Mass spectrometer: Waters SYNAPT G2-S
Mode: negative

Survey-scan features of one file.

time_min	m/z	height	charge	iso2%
1.95	101.024	2.2e3	-	-
1.95	386.104	1.9e3	-	-
1.95	421.164	1.5e3	-	-
1.95	433.126	1.4e3	-	-
2.07	437.101	2.4e3	-	-
2.07	405.134	1.7e3	-	-
2.07	356.094	1.7e3	-	-
2.07	441.096	1.4e3	-	-
2.07	467.118	1.2e3	-	-
2.16	447.180	2.4e3	-	-
2.16	398.102	2.3e3	-	-
2.16	457.128	2.0e3	-	-
2.16	319.046	1.9e3	-	-
2.16	239.055	1.8e3	-	-
2.16	183.065	1.7e3	-	-
2.16	409.072	1.6e3	-	-
2.16	199.060	1.6e3	-	-
2.16	241.069	1.5e3	-	-
2.16	427.081	1.5e3	-	-
2.16	345.114	1.5e3	-	-
2.16	433.164	1.2e3	-	-
2.16	347.039	1.2e3	-	-
2.16	359.039	1.2e3	-	-
2.22	453.096	2.3e3	-	-
2.30	307.118	1.6e3	-	-
2.30	253.069	1.4e3	-	-
2.36	435.125	2.2e3	-	-
2.36	483.140	2.1e3	-	-
2.36	203.091	1.9e3	-	-
2.36	391.156	1.6e3	-	-
2.36	312.999	1.3e3	-	-
2.36	373.145	1.2e3	-	-
2.44	332.113	2.3e3	-	-
2.44	345.024	2.0e3	-	-
2.44	303.051	1.9e3	-	-
2.44	221.044	1.3e3	-	-
2.50	479.112	1.7e3	-	-
2.50	320.114	1.6e3	-	-
2.50	241.106	1.2e3	-	-
2.50	257.100	1.0e3	-	-
2.50	329.157	9.9e2	-	-
2.50	449.194	8.5e2	-	-
2.56	443.151	2.4e3	-	-
2.56	465.134	1.4e3	-	-
2.56	423.085	1.4e3	-	-
2.56	345.060	9.6e2	-	-
2.64	301.035	2.3e3	-	-
2.64	427.155	1.3e3	-	-
2.70	447.086	1.6e3	-	-
2.70	343.045	1.3e3	-	-
2.70	463.119	9.3e2	-	-
2.70	375.161	9.1e2	-	-
2.79	453.132	2.3e3	-	-
2.79	245.138	2.2e3	-	-
2.79	429.169	2.1e3	-	-
2.79	269.099	1.4e3	-	-
2.79	130.087	1.4e3	-	-
2.79	362.158	8.0e2	-	-
2.84	351.067	2.3e3	-	-
2.84	407.094	1.3e3	-	-
2.84	307.137	1.2e3	-	-
2.98	441.154	1.8e3	-	-
3.12	173.081	2.2e3	-	-
3.18	237.075	1.3e3	-	-
3.18	303.050	1.3e3	-	-
3.18	347.130	1.1e3	-	-
3.18	425.101	8.3e2	-	-
3.18	391.138	6.7e2	-	-
3.26	409.107	2.0e3	-	-
3.26	429.131	1.9e3	-	-
3.26	411.086	1.6e3	-	-
3.26	479.202	1.0e3	-	-
3.26	223.095	8.1e2	-	-
3.26	465.093	7.7e2	-	-
3.26	331.083	6.7e2	-	-
3.32	241.106	2.4e3	-	-
3.32	239.089	2.1e3	-	-
3.32	461.099	1.5e3	-	-
3.32	205.048	1.3e3	-	-
3.32	491.147	1.2e3	-	-
3.32	246.036	6.9e2	-	-
3.32	333.187	6.1e2	-	-
3.32	157.086	4.5e2	-	-
3.40	305.098	2.1e3	-	-
3.40	469.125	1.8e3	-	-
3.40	435.086	1.3e3	-	-
3.40	549.156	1.1e3	-	-
3.40	461.195	6.7e2	-	-
3.40	427.094	6.1e2	-	-
3.40	473.191	5.9e2	-	-
3.40	487.113	4.2e2	-	-
3.46	287.147	2.1e3	-	-
3.46	249.074	1.8e3	-	-
3.46	271.025	1.5e3	-	-
3.46	164.071	1.5e3	-	-
3.46	473.097	1.5e3	-	-
3.46	333.133	1.3e3	-	-
3.46	269.137	1.1e3	-	-
3.46	309.129	1.0e3	-	-
3.46	209.044	9.0e2	-	-
3.46	497.120	7.6e2	-	-
3.46	477.131	5.4e2	-	-
3.46	435.180	5.2e2	-	-
3.46	195.911	3.5e2	-	-
3.52	285.130	2.2e3	-	-
3.52	425.136	2.1e3	-	-
3.52	441.168	2.1e3	-	-
3.52	405.169	1.8e3	-	-
3.52	269.099	1.8e3	-	-
3.52	496.178	1.3e3	-	-
3.52	185.117	1.3e3	-	-
3.52	251.087	1.2e3	-	-
3.52	291.084	1.1e3	-	-
3.52	332.113	1.0e3	-	-
3.52	325.034	9.1e2	-	-
3.52	307.114	6.6e2	-	-
3.52	447.086	5.3e2	-	-
3.60	477.170	2.4e3	-	-
3.60	497.192	1.9e3	-	-
3.60	313.162	1.2e3	-	-
3.60	217.048	1.2e3	-	-
3.60	407.186	9.9e2	-	-
3.60	315.050	7.7e2	-	-
3.60	247.095	4.9e2	-	-
3.60	297.131	4.1e2	-	-
3.66	191.070	2.0e3	-	-
3.66	223.059	1.1e3	-	-
3.66	261.074	8.5e2	-	-
3.66	233.080	7.0e2	-	-
3.66	277.103	3.9e2	-	-
3.74	347.166	2.4e3	-	-
3.74	179.071	2.1e3	-	-
3.74	433.202	1.0e3	-	-
3.74	493.163	8.9e2	-	-
3.74	317.109	8.4e2	-	-
3.74	457.162	4.6e2	-	-
3.74	419.150	4.2e2	-	-
3.74	339.103	2.9e2	-	-
3.80	316.119	1.7e3	-	-
3.80	251.089	1.5e3	-	-
3.80	285.167	1.2e3	-	-
3.80	506.215	9.4e2	-	-
3.80	345.115	8.6e2	-	-
3.80	523.169	8.1e2	-	-
3.80	513.161	6.8e2	-	-
3.80	318.135	5.6e2	-	-
3.80	343.044	5.4e2	-	-
3.88	392.176	1.3e3	-	-
3.88	475.115	5.9e2	-	-
3.94	403.095	1.5e3	-	-
3.94	245.080	6.5e2	-	-
3.94	327.048	5.6e2	-	-
4.00	199.096	2.3e3	-	-
4.00	449.014	1.1e3	-	-
4.00	467.111	9.4e2	-	-
4.00	213.111	8.2e2	-	-
4.00	450.055	7.9e2	-	-
4.00	146.961	7.8e2	-	-
4.00	411.159	7.3e2	-	-
4.00	391.136	5.2e2	-	-
4.00	497.156	3.2e2	-	-
4.08	495.103	2.1e3	-	-
4.08	339.013	2.0e3	-	-
4.08	419.091	2.0e3	-	-
4.08	499.208	2.0e3	-	-
4.08	289.162	1.6e3	-	-
4.08	283.115	1.4e3	-	-
4.08	311.146	1.3e3	-	-
4.08	322.129	9.4e2	-	-
4.08	293.100	7.0e2	-	-
4.08	311.019	6.6e2	-	-
4.08	186.929	4.5e2	-	-
4.14	207.102	1.5e3	-	-
4.14	261.041	1.4e3	-	-
4.14	267.120	1.3e3	-	-
4.14	424.130	1.1e3	-	-
4.14	355.135	9.4e2	-	-
4.14	181.086	7.4e2	-	-
4.14	496.026	3.6e2	-	-
4.14	215.069	3.3e2	-	-
4.22	397.109	2.3e3	-	-
4.22	687.250	1.9e3	-	-
4.22	193.086	1.5e3	-	-
4.22	403.192	1.4e3	-	-
4.22	201.022	1.3e3	-	-
4.22	549.112	1.3e3	-	-
4.22	236.521	1.1e3	-	-
4.22	295.113	7.1e2	-	-
4.22	384.930	4.1e2	-	-
4.28	287.147	1.8e3	-	-
4.28	373.146	1.5e3	-	-
4.28	130.966	1.5e3	-	-
4.28	304.911	2.6e2	-	-
4.36	669.088	2.1e3	-	-
4.36	539.239	1.6e3	-	-
4.36	595.084	1.5e3	-	-
4.36	131.035	1.1e3	-	-
4.36	103.004	1.1e3	-	-
4.36	114.028	8.6e2	-	-
4.36	413.212	5.6e2	-	-
4.42	263.088	2.2e3	-	-
4.42	399.123	2.2e3	-	-
4.42	607.224	1.7e3	-	-
4.42	271.025	1.3e3	-	-
4.42	429.131	1.2e3	-	-
4.42	505.128	5.8e2	-	-
4.42	387.124	5.7e2	-	-
4.42	289.883	4.9e2	-	-
4.42	378.913	4.5e2	-	-
4.42	233.079	3.4e2	-	-
4.47	471.215	1.6e3	-	-
4.47	562.179	1.0e3	-	-
4.47	491.145	7.5e2	-	-
4.47	217.085	6.3e2	-	-
4.47	546.247	5.9e2	-	-
4.47	532.166	4.5e2	-	-
4.55	431.185	2.2e3	-	-
4.55	481.236	2.2e3	-	-
4.55	271.093	1.6e3	-	-
4.55	318.134	1.5e3	-	-
4.55	499.077	1.4e3	-	-
4.55	725.234	1.0e3	-	-
4.55	531.068	8.9e2	-	-
4.55	317.099	7.9e2	-	-
4.55	313.163	6.2e2	-	-
4.55	289.106	5.1e2	-	-
4.55	258.080	4.5e2	-	-
4.61	377.176	2.4e3	-	-
4.61	283.025	2.2e3	-	-
4.61	441.131	1.9e3	-	-
4.61	443.148	1.6e3	-	-
4.61	281.100	1.5e3	-	-
4.61	179.070	1.4e3	-	-
4.61	183.102	1.4e3	-	-
4.61	395.128	6.3e2	-	-
4.69	333.203	1.9e3	-	-
4.75	339.014	2.1e3	-	-
4.75	334.130	1.9e3	-	-
4.83	227.127	2.4e3	-	-
4.83	801.240	2.2e3	-	-
4.83	349.197	1.7e3	-	-
4.83	443.125	1.2e3	-	-
4.83	277.163	9.0e2	-	-
4.83	189.091	8.8e2	-	-
4.83	446.203	8.5e2	-	-
4.89	191.107	2.0e3	-	-
4.89	637.061	2.0e3	-	-
4.89	447.216	1.9e3	-	-
4.89	223.097	1.4e3	-	-
4.89	477.133	1.1e3	-	-
4.95	425.175	1.5e3	-	-
4.95	273.168	1.2e3	-	-
4.95	285.076	1.2e3	-	-
4.95	493.126	1.1e3	-	-
5.03	780.263	1.3e3	-	-
5.03	325.149	6.7e2	-	-
5.03	254.915	3.9e2	-	-
5.09	313.036	1.3e3	-	-
5.09	475.193	1.2e3	-	-
5.09	403.157	9.6e2	-	-
5.09	483.127	9.3e2	-	-
5.09	457.163	8.6e2	-	-
5.09	171.102	7.5e2	-	-
5.09	491.073	4.9e2	-	-
5.17	316.944	1.6e3	-	-
5.17	415.154	8.8e2	-	-
5.17	341.028	8.6e2	-	-
5.17	395.128	6.5e2	-	-
5.17	151.923	5.5e2	-	-
5.17	186.928	5.1e2	-	-
5.17	304.912	4.1e2	-	-
5.17	293.100	4.1e2	-	-
5.17	463.117	4.0e2	-	-
5.23	314.138	2.3e3	-	-
5.23	242.942	1.0e3	-	-
5.23	452.916	5.1e2	-	-
5.23	339.140	4.6e2	-	-
5.23	378.912	4.3e2	-	-
5.23	409.181	4.2e2	-	-
5.31	219.063	1.1e3	-	-
5.31	310.928	4.9e2	-	-
5.31	262.110	4.8e2	-	-
5.31	389.167	4.8e2	-	-
5.31	239.088	4.6e2	-	-
5.31	207.929	4.6e2	-	-
5.31	519.179	4.4e2	-	-
5.31	520.901	3.6e2	-	-
5.31	102.957	3.1e2	-	-
5.31	448.161	2.7e2	-	-
5.37	535.206	1.5e3	-	-
5.37	327.073	1.2e3	-	-
5.37	501.187	9.6e2	-	-
5.37	384.931	6.7e2	-	-
5.37	473.155	4.8e2	-	-
5.37	403.191	4.2e2	-	-
5.37	473.103	3.7e2	-	-
5.43	341.154	2.1e3	-	-
5.43	387.197	1.9e3	-	-
5.43	399.126	1.5e3	-	-
5.43	279.121	9.7e2	-	-
5.43	377.178	4.6e2	-	-
5.43	287.090	4.6e2	-	-
5.43	597.042	3.3e2	-	-
5.43	191.019	2.8e2	-	-
5.51	229.016	2.4e3	-	-
5.51	321.178	1.8e3	1	-
5.51	515.049	1.7e3	-	-
5.51	576.010	1.6e3	-	-
5.51	561.046	1.5e3	-	-
5.51	239.901	1.4e3	-	-
5.51	703.035	1.4e3	-	-
5.51	629.032	8.8e2	-	-
5.56	248.959	2.3e3	-	-
5.56	180.973	1.4e3	-	-
5.56	235.925	1.3e3	-	-
5.56	371.151	4.4e2	-	-
5.64	247.058	1.1e3	-	-
5.64	565.175	8.1e2	-	-
5.64	195.912	6.5e2	-	-
5.64	121.029	5.5e2	-	-
5.64	347.204	5.0e2	-	-
5.70	477.166	2.1e3	-	-
5.70	320.150	2.0e3	-	-
5.70	205.086	1.9e3	-	-
5.70	289.064	1.7e3	-	-
5.70	145.930	1.7e3	-	-
5.70	397.108	1.5e3	-	-
5.70	316.209	8.0e2	-	-
5.70	137.097	4.6e2	-	-
5.70	194.904	2.5e2	-	-
5.78	385.163	1.4e3	-	-
5.78	315.177	5.9e2	-	-
5.78	101.941	5.0e2	-	-
5.84	437.138	2.0e3	-	-
5.84	455.102	1.2e3	-	-
5.84	491.108	4.4e2	-	-
5.84	409.053	3.9e2	-	-
5.90	453.130	2.0e3	-	-
5.90	541.218	1.5e3	-	-
5.90	327.105	1.4e3	-	-
5.90	391.155	1.2e3	-	-
5.90	407.130	9.9e2	-	-
5.90	483.139	8.9e2	-	-
5.90	209.117	6.6e2	-	-
5.90	405.114	6.6e2	-	-
5.90	430.175	3.6e2	-	-
5.98	493.168	1.8e3	-	-
5.98	228.008	1.6e3	-	-
5.98	343.171	1.0e3	-	-
5.98	503.146	9.6e2	-	-
5.98	505.129	5.9e2	-	-
5.98	325.035	5.1e2	-	-
6.04	349.146	1.8e3	-	-
6.04	259.153	1.8e3	-	-
6.04	461.195	1.7e3	-	-
6.04	605.214	5.9e2	-	-
6.12	425.137	2.4e3	-	-
6.12	259.179	1.8e3	-	-
6.12	429.131	1.3e3	-	-
6.12	348.144	1.2e3	-	-
6.12	408.190	1.2e3	-	-
6.12	449.138	1.1e3	-	-
6.12	435.215	1.1e3	-	-
6.18	445.163	1.6e3	-	-
6.18	479.146	1.6e3	-	-
6.18	457.162	1.5e3	-	-
6.18	433.146	1.5e3	-	-
6.18	447.121	1.0e3	-	-
6.18	547.268	5.8e2	-	-
6.26	359.130	2.3e3	-	-
6.26	459.179	1.4e3	-	-
6.26	463.210	1.3e3	-	-
6.26	211.096	9.0e2	-	-
6.26	343.207	7.7e2	-	-
6.32	475.210	2.3e3	-	-
6.32	287.147	2.2e3	-	-
6.32	487.210	1.4e3	-	-
6.32	473.195	1.4e3	-	-
6.32	447.157	1.3e3	-	-
6.38	299.183	1.9e3	-	-
6.38	538.226	1.5e3	-	-
6.38	386.148	1.5e3	-	-
6.38	505.197	1.4e3	-	-
6.38	213.148	1.3e3	-	-
6.38	362.160	1.2e3	-	-
6.38	267.157	9.4e2	-	-
6.38	265.107	8.5e2	-	-
6.38	357.186	7.7e2	-	-
6.38	375.196	7.5e2	-	-
6.47	524.207	2.1e3	-	-
6.47	233.079	2.0e3	-	-
6.47	377.213	1.8e3	-	-
6.47	501.224	1.7e3	-	-
6.47	531.270	1.5e3	-	-
6.47	279.120	1.5e3	-	-
6.47	523.208	1.4e3	-	-
6.47	469.162	1.4e3	-	-
6.47	461.233	1.4e3	-	-
6.47	467.150	1.3e3	-	-
6.47	257.174	1.2e3	-	-
